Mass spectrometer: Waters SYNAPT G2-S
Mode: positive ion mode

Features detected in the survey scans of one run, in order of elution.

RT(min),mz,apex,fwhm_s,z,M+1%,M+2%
14.13,172.128,2.6e2,17,-,-,-
14.17,484.264,5.1e2,29,-,-,-
14.17,949.776,5.0e2,31,-,-,-
14.17,285.240,4.8e2,50,-,-,-
14.17,636.506,4.4e2,26,-,-,-
14.17,714.609,3.8e2,20,-,-,-
14.17,295.202,3.2e2,17,-,-,-
14.20,425.334,5.1e2,91,-,-,-
14.20,199.144,4.0e2,22,-,-,-
14.20,369.355,3.9e2,17,-,-,-
14.20,850.289,3.1e2,13,-,-,-
14.20,873.214,2.6e2,20,-,-,-
14.23,271.098,5.4e2,15,-,-,-
14.23,684.228,5.3e2,18,-,-,-
14.23,551.649,5.2e2,16,-,-,-
14.23,182.131,5.0e2,20,-,-,-
14.23,625.485,4.2e2,26,-,-,-
14.23,658.492,4.2e2,31,-,-,-
14.23,731.600,3.5e2,20,-,-,-
14.23,460.206,3.5e2,17,-,-,-
14.27,735.543,5.3e2,15,-,-,-
14.27,350.256,5.2e2,15,-,-,-
14.27,469.362,5.2e2,45,-,-,-
14.27,703.519,4.9e2,27,-,-,-
14.27,721.546,4.5e2,25,-,-,-
14.27,731.549,4.4e2,22,-,-,-
14.27,718.531,4.3e2,25,-,-,-
14.27,419.320,4.1e2,24,-,-,-
14.27,901.716,3.9e2,17,-,-,-
14.27,357.241,3.4e2,20,-,-,-
14.27,168.108,3.3e2,49,-,-,-
14.27,310.312,3.2e2,17,-,-,-
14.32,705.488,5.3e2,9,-,-,-
14.32,355.134,5.3e2,17,-,-,-
14.32,283.263,5.0e2,18,-,-,-
14.32,901.730,4.6e2,47,1,74,-
14.32,722.572,4.5e2,16,-,-,-
14.32,679.504,4.3e2,9,-,-,-
14.32,610.203,4.3e2,25,-,-,-
14.32,230.245,4.1e2,13,-,-,-
14.32,381.183,4.1e2,29,-,-,-
14.32,495.256,3.6e2,19,-,-,-
14.32,174.144,3.0e2,41,-,-,-
14.32,146.992,3.0e2,25,-,-,-
14.32,701.555,2.1e2,19,-,-,-
14.35,667.660,5.4e2,24,-,-,-
14.35,411.147,4.9e2,14,-,-,-
14.35,371.109,4.7e2,21,-,-,-
14.35,526.407,4.5e2,25,-,-,-
14.35,745.576,4.4e2,13,-,-,-
14.35,474.316,4.4e2,6,-,-,-
14.35,158.091,4.3e2,21,-,-,-
14.35,600.467,4.1e2,9,-,-,-
14.35,351.101,4.0e2,20,-,-,-
14.35,649.493,3.9e2,16,-,-,-
14.35,403.117,3.6e2,28,-,-,-
14.39,232.807,5.4e2,20,-,-,-
14.39,945.238,5.2e2,11,-,-,-
14.39,523.208,4.2e2,11,-,-,-
14.39,769.335,4.0e2,14,-,-,-
14.39,174.932,3.7e2,12,-,-,-
14.39,994.817,3.4e2,13,-,-,-
14.39,311.295,3.1e2,20,-,-,-
14.39,476.180,2.9e2,11,-,-,-
14.40,745.564,5.2e2,39,-,-,-
14.40,226.949,4.2e2,9,-,-,-
14.40,577.461,4.2e2,19,-,-,-
14.40,740.667,3.0e2,15,-,-,-
14.40,665.419,2.8e2,20,-,-,-
14.42,158.958,5.0e2,9,-,-,-
14.42,789.631,4.6e2,56,-,-,-
14.42,670.578,4.3e2,9,-,-,-
14.42,702.523,3.8e2,20,-,-,-
14.42,443.264,3.4e2,18,-,-,-
14.42,106.944,3.4e2,7,-,-,-
14.42,233.075,3.1e2,14,-,-,-
14.45,905.758,5.2e2,11,-,-,-
14.45,785.306,5.1e2,14,-,-,-
14.45,469.343,5.1e2,7,-,-,-
14.45,152.114,5.0e2,19,-,-,-
14.45,717.589,4.8e2,73,-,-,-
14.45,429.096,4.8e2,16,-,-,-
14.45,378.905,4.6e2,9,-,-,-
14.45,689.500,4.3e2,27,-,-,-
14.45,733.603,3.6e2,10,-,-,-
14.45,635.403,3.5e2,14,-,-,-
14.45,455.324,3.3e2,18,-,-,-
14.45,813.628,3.2e2,14,-,-,-
14.45,685.225,3.2e2,16,-,-,-
14.45,490.221,2.9e2,12,-,-,-
14.47,722.579,5.4e2,10,-,-,-
14.47,703.568,4.3e2,20,-,-,-
14.47,684.597,3.8e2,22,-,-,-
14.47,268.849,3.7e2,14,-,-,-
14.47,197.125,3.7e2,27,-,-,-
14.47,230.135,3.5e2,16,-,-,-
14.50,577.466,5.1e2,15,-,-,-
14.50,435.206,4.9e2,9,-,-,-
14.50,218.137,4.7e2,23,-,-,-
14.50,321.316,4.2e2,11,-,-,-
14.50,367.264,3.2e2,14,-,-,-
14.50,597.247,3.1e2,17,-,-,-
14.56,313.907,3.6e2,17,-,-,-
14.56,622.397,3.1e2,19,-,-,-
14.59,127.961,4.3e2,11,-,-,-
14.59,114.973,3.1e2,8,-,-,-
14.62,217.881,5.2e2,8,-,-,-
14.66,137.035,2.9e2,13,-,-,-
14.66,68.986,2.8e2,11,-,-,-
14.74,347.820,3.1e2,10,-,-,-
14.74,138.955,2.2e2,9,-,-,-
14.80,131.997,1.9e2,12,-,-,-
14.80,88.008,1.9e2,12,-,-,-
